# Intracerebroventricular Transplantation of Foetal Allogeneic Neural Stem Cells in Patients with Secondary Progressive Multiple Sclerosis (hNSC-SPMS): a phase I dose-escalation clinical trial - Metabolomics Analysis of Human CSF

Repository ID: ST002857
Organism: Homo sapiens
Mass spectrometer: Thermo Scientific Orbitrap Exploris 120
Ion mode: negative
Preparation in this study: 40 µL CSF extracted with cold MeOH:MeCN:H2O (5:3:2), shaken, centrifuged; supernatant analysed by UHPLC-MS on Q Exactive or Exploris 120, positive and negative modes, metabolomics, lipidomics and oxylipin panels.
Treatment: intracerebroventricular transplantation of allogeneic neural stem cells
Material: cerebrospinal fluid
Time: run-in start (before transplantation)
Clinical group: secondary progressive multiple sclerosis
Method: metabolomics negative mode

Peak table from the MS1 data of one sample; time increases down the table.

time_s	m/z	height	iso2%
229	475.178	7.2e4	-
229	306.990	7.2e4	-
229	573.103	7.0e4	-
229	242.867	6.5e4	-
229	162.893	8.0e5	-
229	191.020	6.6e5	-
229	196.901	5.8e5	-
229	257.176	4.9e5	-
229	156.895	4.6e5	-
229	161.894	3.0e5	-
229	157.123	2.9e5	-
229	158.893	2.8e5	-
229	236.916	2.6e5	-
229	204.904	1.8e5	-
229	354.852	1.7e5	97
229	199.897	1.4e5	-
229	119.035	1.2e5	-
229	274.879	1.1e5	-
229	197.902	7.9e4	-
229	325.184	7.6e4	-
230	240.871	7.0e5	-
230	238.870	4.2e5	-
230	237.871	4.0e5	58
230	164.896	3.2e5	-
230	159.894	4.8e5	-
230	171.139	3.1e5	-
230	242.873	2.3e5	-
230	236.871	2.3e5	-
230	334.797	2.1e5	-
230	297.244	1.0e5	-
230	263.475	8.1e4	-
230	482.254	6.9e4	-
230	234.872	3.5e5	-
230	172.958	1.8e5	-
230	147.947	1.7e5	-
230	426.022	1.5e5	-
230	241.217	1.3e5	-
230	179.056	1.2e5	-
230	203.869	1.1e5	-
230	89.941	1.0e5	-
230	271.228	9.9e4	-
230	149.945	7.6e4	-
231	269.212	1.6e5	-
231	212.835	1.5e5	-
231	205.867	1.1e5	-
231	93.021	9.9e4	-
231	185.155	8.8e4	-
231	143.916	8.1e4	-
231	114.936	7.7e5	-
231	116.934	3.5e5	-
231	132.929	2.1e5	-
231	214.833	1.6e5	31
231	763.561	8.8e4	-
231	522.739	7.7e4	-
231	136.892	1.3e6	-
231	130.931	5.2e5	-
231	135.895	4.8e5	39
231	818.556	1.1e5	-
231	264.952	3.2e5	-
231	132.923	1.1e5	-
231	169.834	1.0e5	-
231	167.837	9.7e4	-
232	522.238	1.8e5	-
232	132.900	2.3e5	-
232	199.170	1.5e5	-
232	93.021	1.0e5	-
232	379.252	6.7e4	-
232	329.270	2.4e5	-
232	106.041	1.2e5	-
233	383.189	2.7e5	-
233	96.970	3.9e5	-
233	96.960	3.5e5	-
233	339.796	1.7e5	-
233	352.856	7.9e4	-
234	225.186	1.2e5	-
234	213.186	8.6e4	-
234	176.895	8.0e4	-
234	118.933	8.2e4	-
234	339.003	1.0e5	-
234	595.495	9.0e4	-
234	82.954	7.4e4	-
235	273.883	8.3e4	-
235	118.927	2.4e5	-
235	192.911	2.2e5	-
235	196.910	6.6e4	-
235	272.883	3.6e5	-
235	338.795	2.7e5	-
235	342.798	1.4e5	-
235	314.082	6.6e4	-
235	341.796	6.4e4	-
236	227.202	2.0e5	-
236	195.906	6.5e5	-
236	337.797	2.5e5	-
237	118.927	2.3e5	-
237	78.959	1.1e5	-
237	174.887	7.5e4	-
238	220.914	1.1e5	-
238	340.796	3.5e5	-
238	161.100	1.1e5	-
238	93.021	1.1e5	-
239	214.859	1.4e5	-
239	196.895	9.6e4	-
239	316.890	8.5e4	-
239	294.831	6.9e5	8
239	217.854	2.8e5	-
239	176.936	7.0e4	-
239	93.021	1.1e5	-
239	292.837	7.8e4	-
239	218.852	6.9e4	-
239	236.878	6.6e4	-
240	336.796	1.4e5	-
240	505.989	1.2e5	-
240	316.779	7.3e4	-
240	257.846	6.8e4	-
240	256.846	3.0e5	-
240	78.959	9.5e4	-
241	216.854	1.2e6	-
242	167.038	1.0e5	-
242	118.927	1.7e5	-
242	156.921	1.1e5	-
244	118.927	1.6e5	-
244	78.959	9.2e4	-
244	221.121	2.5e5	-
244	113.024	1.3e5	-
246	178.903	6.5e4	-
249	204.971	2.5e5	-
249	246.981	1.8e5	-
249	272.958	7.5e4	-
250	99.006	4.2e5	-
250	286.974	1.2e5	-
250	270.942	1.1e5	-
250	352.945	8.8e4	-
250	162.960	7.9e4	-
250	310.935	7.2e4	-
250	434.949	6.4e4	-
250	232.966	1.4e5	-
250	100.986	1.0e5	-
250	118.970	6.7e4	-
250	176.984	6.5e4	-
250	181.009	1.5e5	-
250	314.969	6.3e4	-
251	93.021	9.8e4	-
254	93.021	1.0e5	-
255	106.041	1.1e5	-
261	114.935	1.4e5	-
261	93.021	1.0e5	-
273	159.894	1.6e5	-
280	191.020	1.2e5	-
